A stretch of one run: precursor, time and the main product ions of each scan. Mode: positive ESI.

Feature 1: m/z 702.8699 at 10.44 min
m/z 158.965,25.5 | 162.052,4.8 | 184.070,14.3 | 226.953,100.0 | 228.945,5.2 | 294.933,8.1 | 362.916,12.0 | 494.321,3.8 | 510.278,5.0 | 565.454,21.7 | 566.457,7.1 | 567.458,9.7 | 568.445,4.2 | 700.618,10.4

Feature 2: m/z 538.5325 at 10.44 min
m/z 135.002,4.0 | 158.961,3.6 | 200.910,4.1 | 200.948,13.8 | 222.948,4.4 | 264.250,4.9 | 264.273,11.5 | 317.166,3.5 | 375.049,3.7 | 536.454,4.0 | 536.486,3.6 | 538.534,100.0

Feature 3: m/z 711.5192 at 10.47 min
m/z 194.028,6.5 | 216.925,11.1 | 226.946,8.7 | 243.942,5.4 | 329.248,5.9 | 510.167,7.5 | 510.279,28.1 | 511.282,9.9 | 643.338,6.1 | 643.446,12.5 | 643.525,100.0 | 644.515,22.9 | 645.516,9.9 | 709.600,5.5

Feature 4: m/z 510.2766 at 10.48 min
m/z 167.019,5.0 | 304.984,9.4 | 337.171,5.3 | 466.285,5.3 | 507.352,5.2 | 510.282,100.0

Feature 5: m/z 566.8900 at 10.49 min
m/z 132.994,5.0 | 158.935,6.8 | 158.965,94.2 | 159.960,5.0 | 226.951,100.0 | 227.960,5.8 | 264.237,10.6 | 264.266,26.3 | 265.270,8.6 | 294.940,6.2 | 327.202,5.0 | 495.288,6.3 | 564.544,41.9 | 565.369,5.9

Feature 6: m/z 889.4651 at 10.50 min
m/z 158.962,41.1 | 162.014,4.4 | 216.924,10.5 | 225.079,6.2 | 226.893,14.8 | 226.949,100.0 | 227.957,6.6 | 243.120,5.4 | 294.948,10.1 | 346.983,4.8 | 510.294,4.7 | 617.484,9.0 | 619.537,4.7 | 887.570,5.5

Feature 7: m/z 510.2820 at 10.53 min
m/z 188.030,4.6 | 508.260,5.0 | 510.277,100.0

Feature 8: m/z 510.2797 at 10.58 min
m/z 135.005,6.5 | 170.983,5.8 | 176.036,5.6 | 177.993,5.3 | 240.258,4.8 | 369.221,4.7 | 510.280,100.0

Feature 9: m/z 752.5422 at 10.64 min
m/z 616.562,100.0 | 617.564,42.6 | 618.571,10.5 | 619.583,2.0 | 709.384,2.8

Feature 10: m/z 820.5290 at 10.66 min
m/z 158.964,100.0 | 186.988,2.8 | 226.894,3.0 | 226.952,66.2 | 227.907,2.5 | 227.956,4.5 | 270.996,2.5 | 392.146,2.5 | 463.211,2.5 | 616.416,2.9 | 616.568,28.5 | 617.561,14.0 | 618.565,6.2 | 668.578,3.1

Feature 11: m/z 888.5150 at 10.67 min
m/z 158.964,41.1 | 226.951,100.0 | 227.950,2.9 | 294.939,6.3 | 616.380,2.0 | 616.563,16.4 | 617.561,8.1 | 639.532,2.2 | 668.600,2.4 | 820.628,3.7 | 820.664,6.8 | 821.617,2.4

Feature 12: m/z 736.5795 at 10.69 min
m/z 668.385,2.1 | 668.596,100.0 | 669.598,51.2 | 670.602,11.3 | 671.614,2.6

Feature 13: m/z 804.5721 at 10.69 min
m/z 219.088,2.9 | 668.371,2.4 | 668.474,6.1 | 668.591,100.0 | 669.597,55.3 | 670.610,10.9 | 671.544,2.0

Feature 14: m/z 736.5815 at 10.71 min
m/z 668.593,100.0 | 669.591,54.3 | 670.604,12.4 | 671.603,3.1

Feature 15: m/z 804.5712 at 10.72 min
m/z 226.952,2.6 | 668.590,100.0 | 669.597,49.4 | 670.602,14.2

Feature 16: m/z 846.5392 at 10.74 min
m/z 158.963,100.0 | 159.967,5.7 | 216.922,4.7 | 226.882,4.6 | 226.950,82.8 | 227.953,8.7 | 642.426,3.7 | 642.504,8.6 | 642.577,31.9 | 643.569,14.1 | 644.556,3.7 | 644.585,3.8 | 668.550,2.8 | 668.598,3.7

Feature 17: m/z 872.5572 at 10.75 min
m/z 158.963,100.0 | 158.996,5.6 | 176.977,6.2 | 226.949,93.6 | 642.578,8.1 | 668.591,38.8 | 669.518,5.9 | 669.603,15.9 | 670.562,5.8 | 670.622,10.2 | 868.659,10.7 | 869.632,7.8 | 869.704,13.0 | 870.674,5.5

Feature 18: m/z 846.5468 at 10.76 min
m/z 158.964,100.0 | 159.950,2.5 | 162.014,3.2 | 226.901,5.1 | 226.951,89.4 | 227.949,6.0 | 510.252,3.5 | 642.458,7.9 | 642.572,31.4 | 643.582,16.7 | 644.559,2.9 | 644.592,4.4 | 647.231,2.5 | 707.480,2.7

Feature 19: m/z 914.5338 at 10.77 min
m/z 158.909,3.3 | 158.964,54.9 | 176.979,2.8 | 216.926,2.8 | 226.873,2.3 | 226.950,100.0 | 227.947,3.1 | 294.922,7.2 | 294.938,8.4 | 642.585,14.2 | 643.532,5.5 | 643.583,8.5 | 644.581,3.0 | 852.686,2.3

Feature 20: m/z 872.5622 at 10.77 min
m/z 158.963,100.0 | 226.950,91.7 | 227.950,6.5 | 294.937,5.3 | 552.308,4.0 | 642.563,5.6 | 668.594,29.2 | 669.589,13.9 | 670.612,6.5 | 868.553,4.3 | 868.634,8.3 | 868.687,13.9 | 869.693,12.8 | 870.705,11.4

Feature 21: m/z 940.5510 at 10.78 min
m/z 158.965,35.3 | 226.903,7.7 | 226.951,100.0 | 294.937,7.2 | 294.989,3.8 | 430.922,3.7 | 495.164,2.6 | 642.561,2.7 | 668.503,5.4 | 668.594,19.5 | 669.605,11.6 | 670.598,3.8 | 868.693,7.7 | 869.690,6.6

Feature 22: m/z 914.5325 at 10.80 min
m/z 158.917,2.3 | 158.964,33.6 | 226.952,100.0 | 227.955,2.6 | 270.980,3.7 | 294.934,7.3 | 510.268,2.3 | 642.489,2.8 | 642.579,12.9 | 642.643,2.3 | 643.586,10.5

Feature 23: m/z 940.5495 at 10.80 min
m/z 158.964,37.7 | 226.951,100.0 | 227.959,3.8 | 270.960,2.1 | 294.940,7.3 | 323.214,2.6 | 474.933,2.3 | 530.886,2.5 | 533.142,2.2 | 668.565,17.6 | 669.581,7.5 | 868.684,8.3 | 869.699,5.6

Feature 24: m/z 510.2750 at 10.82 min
m/z 150.124,5.2 | 259.114,4.5 | 508.261,4.8 | 510.276,100.0

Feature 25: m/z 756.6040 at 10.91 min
m/z 226.946,5.4 | 619.424,2.8 | 619.509,5.6 | 619.573,2.9 | 620.510,4.7 | 620.539,3.6 | 688.369,3.4 | 688.616,100.0 | 689.480,5.2 | 689.627,36.5 | 690.591,7.3 | 690.640,11.8 | 691.645,3.1 | 692.617,5.4

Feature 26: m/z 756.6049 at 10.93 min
m/z 216.920,6.0 | 226.952,5.9 | 618.573,5.9 | 619.522,10.1 | 620.502,3.6 | 620.540,5.5 | 686.613,3.5 | 687.599,2.8 | 688.617,100.0 | 689.488,4.1 | 689.531,7.1 | 689.616,35.2 | 690.630,15.4 | 692.586,3.9

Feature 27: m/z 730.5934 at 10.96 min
m/z 135.003,8.1 | 200.956,6.4 | 510.256,3.7 | 644.506,3.9 | 660.575,4.7 | 661.558,3.7 | 662.376,4.5 | 662.466,11.4 | 662.606,100.0 | 663.403,4.1 | 663.607,59.4 | 664.561,4.6 | 664.601,11.0 | 727.458,5.2

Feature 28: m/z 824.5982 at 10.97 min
m/z 158.961,12.3 | 216.895,3.7 | 226.948,19.3 | 328.241,2.8 | 418.979,3.2 | 494.281,4.2 | 619.519,3.7 | 688.489,9.5 | 688.620,100.0 | 688.830,2.9 | 689.509,4.2 | 689.627,34.6 | 690.594,11.5 | 692.618,12.1

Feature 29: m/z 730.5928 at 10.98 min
m/z 226.952,7.1 | 270.977,3.4 | 365.297,2.4 | 660.584,6.9 | 661.589,2.7 | 662.458,8.2 | 662.514,17.6 | 662.603,100.0 | 663.398,2.9 | 663.457,5.6 | 663.603,42.9 | 664.567,6.4 | 664.619,8.3 | 686.459,2.3

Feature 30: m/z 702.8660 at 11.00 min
m/z 158.964,31.7 | 184.069,12.1 | 188.953,4.5 | 226.951,100.0 | 227.956,7.3 | 284.902,3.6 | 294.930,12.2 | 336.926,4.3 | 362.861,4.8 | 362.936,7.4 | 430.838,4.1 | 480.988,3.7 | 631.584,7.6 | 700.599,4.5

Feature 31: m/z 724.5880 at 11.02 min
m/z 135.000,3.5 | 314.991,3.3 | 362.913,3.3 | 656.474,11.7 | 656.596,100.0 | 657.448,3.3 | 657.527,13.4 | 657.597,48.1 | 658.578,7.7 | 660.584,2.9 | 662.617,3.9 | 663.601,5.2 | 685.442,10.5 | 686.397,4.0

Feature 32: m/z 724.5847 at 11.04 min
m/z 158.963,5.4 | 226.952,4.4 | 270.993,2.9 | 656.350,3.0 | 656.417,2.8 | 656.542,28.6 | 656.598,100.0 | 657.326,3.1 | 657.600,47.1 | 658.590,10.2 | 660.592,3.1 | 685.438,9.8 | 686.402,3.3 | 686.437,3.1

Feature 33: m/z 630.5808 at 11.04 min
m/z 158.967,91.0 | 176.066,21.5 | 226.949,65.9 | 250.231,44.6 | 250.256,57.2 | 264.251,30.0 | 268.276,29.0 | 270.982,26.7 | 282.294,30.2 | 494.283,100.0 | 495.300,25.1

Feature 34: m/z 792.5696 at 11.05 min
m/z 158.968,3.6 | 226.952,8.7 | 314.964,2.9 | 542.485,2.9 | 593.498,3.6 | 656.247,3.1 | 656.432,8.4 | 656.593,100.0 | 657.409,4.6 | 657.600,39.6 | 658.602,17.7 | 659.611,5.0 | 666.492,4.2 | 667.484,4.1

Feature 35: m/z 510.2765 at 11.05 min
m/z 171.056,5.5 | 251.147,4.6 | 309.859,4.2 | 508.303,8.1 | 510.279,100.0

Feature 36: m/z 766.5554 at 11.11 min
m/z 158.964,4.6 | 176.047,3.1 | 226.951,29.3 | 294.933,3.2 | 362.928,4.6 | 494.239,4.4 | 494.279,8.6 | 630.577,100.0 | 631.505,10.0 | 631.580,47.0 | 632.551,5.5 | 632.596,13.6 | 633.591,3.7 | 763.164,3.5

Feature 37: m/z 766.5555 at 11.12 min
m/z 134.997,4.9 | 158.960,6.4 | 226.948,33.2 | 294.941,4.8 | 494.251,5.2 | 494.287,12.5 | 630.255,4.4 | 630.461,9.9 | 630.500,12.5 | 630.579,100.0 | 631.583,35.7 | 632.570,5.4 | 632.609,5.2 | 764.199,4.4

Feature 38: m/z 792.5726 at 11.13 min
m/z 135.002,3.0 | 158.965,3.3 | 226.946,6.2 | 266.978,2.4 | 319.003,2.7 | 432.858,2.3 | 656.477,5.2 | 656.597,100.0 | 657.597,50.1 | 658.608,13.4 | 659.574,3.4

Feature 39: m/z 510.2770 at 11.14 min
m/z 295.917,4.4 | 373.231,4.6 | 507.314,6.4 | 510.281,100.0

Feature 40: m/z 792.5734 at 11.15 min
m/z 656.474,7.4 | 656.593,100.0 | 657.599,48.4 | 658.594,12.6

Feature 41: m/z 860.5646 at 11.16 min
m/z 134.997,3.3 | 158.965,66.1 | 160.971,3.1 | 225.105,3.7 | 226.949,100.0 | 227.935,2.8 | 227.958,2.8 | 270.958,3.0 | 270.977,5.0 | 656.489,4.7 | 656.541,11.2 | 656.600,32.0 | 657.591,14.5 | 658.596,3.1

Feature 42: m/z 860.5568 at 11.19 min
m/z 135.000,3.3 | 135.020,2.3 | 147.008,2.6 | 158.929,8.1 | 158.965,100.0 | 159.961,5.1 | 226.951,81.8 | 227.954,6.1 | 244.964,2.3 | 656.594,32.4 | 657.605,17.6 | 666.486,2.8 | 797.454,2.3

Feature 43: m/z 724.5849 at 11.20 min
m/z 656.594,100.0 | 657.596,41.5 | 658.595,10.2 | 685.439,2.9

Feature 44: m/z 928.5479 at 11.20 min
m/z 158.963,28.0 | 159.967,2.4 | 226.950,100.0 | 227.946,2.3 | 294.941,8.7 | 656.586,12.1 | 657.600,5.3 | 658.613,2.2 | 925.789,2.2

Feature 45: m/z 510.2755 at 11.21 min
m/z 158.961,7.4 | 171.097,6.0 | 256.259,7.3 | 339.154,5.5 | 373.194,6.3 | 508.574,7.7 | 510.279,100.0

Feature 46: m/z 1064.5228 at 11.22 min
m/z 158.965,15.4 | 226.949,100.0 | 227.948,5.6 | 228.963,2.2 | 294.943,12.6 | 312.038,3.0 | 312.960,2.2 | 314.997,3.7 | 362.880,2.9 | 362.923,12.5 | 430.908,6.9 | 656.613,2.7 | 657.567,3.0 | 997.685,3.5

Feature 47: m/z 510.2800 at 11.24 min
m/z 176.064,5.2 | 508.581,10.0 | 510.279,100.0

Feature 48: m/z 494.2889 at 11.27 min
m/z 135.002,10.4 | 158.951,6.8 | 175.035,6.8 | 222.979,6.7 | 494.287,100.0

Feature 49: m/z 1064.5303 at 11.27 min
m/z 158.968,18.7 | 203.003,5.9 | 226.950,100.0 | 294.880,5.3 | 294.944,19.2 | 312.035,8.3 | 362.902,11.6 | 362.930,16.4 | 430.922,6.1 | 656.559,8.1 | 996.729,7.6 | 997.726,6.6 | 997.769,6.6 | 998.751,6.1

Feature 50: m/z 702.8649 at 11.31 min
m/z 158.963,25.2 | 162.045,3.1 | 184.077,2.4 | 226.950,100.0 | 227.953,5.7 | 294.940,6.0 | 295.934,3.0 | 362.920,10.3 | 363.936,2.4 | 430.898,2.3

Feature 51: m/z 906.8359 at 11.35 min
m/z 158.964,26.3 | 226.876,4.8 | 226.954,100.0 | 227.956,11.2 | 270.962,5.2 | 294.945,15.2 | 362.926,29.3 | 430.830,4.8 | 430.914,32.8 | 494.295,4.7 | 498.851,7.5 | 498.904,7.3 | 510.250,5.0 | 510.280,6.4

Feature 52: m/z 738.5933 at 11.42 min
m/z 670.609,100.0 | 671.614,38.3 | 672.617,10.4

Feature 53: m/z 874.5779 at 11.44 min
m/z 158.903,2.4 | 158.964,97.0 | 159.976,3.3 | 226.950,100.0 | 227.947,4.9 | 670.426,2.1 | 670.607,24.6 | 671.526,3.0 | 671.602,11.0 | 672.595,3.5 | 672.619,4.3

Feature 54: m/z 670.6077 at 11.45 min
m/z 312.297,0.6 | 670.605,100.0

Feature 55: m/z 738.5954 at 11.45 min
m/z 670.446,2.6 | 670.607,100.0 | 671.610,47.8 | 672.616,11.0 | 673.623,2.1

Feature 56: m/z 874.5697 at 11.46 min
m/z 158.962,100.0 | 226.950,99.0 | 227.956,2.7 | 670.605,43.6 | 671.616,19.3 | 672.403,2.2 | 672.597,5.9 | 672.640,3.7

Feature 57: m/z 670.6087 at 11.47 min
m/z 670.608,100.0

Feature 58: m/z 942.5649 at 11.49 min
m/z 158.963,29.8 | 226.950,100.0 | 227.955,4.7 | 294.936,8.0 | 670.612,14.1 | 671.606,6.2 | 671.624,7.3 | 672.585,2.7

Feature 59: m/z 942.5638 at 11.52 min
m/z 158.964,41.8 | 200.946,3.0 | 226.951,100.0 | 227.954,6.1 | 294.938,12.2 | 295.944,2.3 | 307.102,2.0 | 670.615,17.1 | 671.611,10.4 | 672.604,3.8

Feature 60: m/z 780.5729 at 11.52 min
m/z 135.000,3.3 | 135.012,4.0 | 644.438,5.2 | 644.592,100.0 | 645.594,44.1 | 646.599,13.1 | 647.623,2.6

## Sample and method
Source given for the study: animalia
Instrument: maXis
Preparation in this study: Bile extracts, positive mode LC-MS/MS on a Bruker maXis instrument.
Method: positive mode LC-MS/MS, maXis
Material: bile
Data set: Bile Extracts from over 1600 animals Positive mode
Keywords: Bile Acids, Animals, Bile Salts
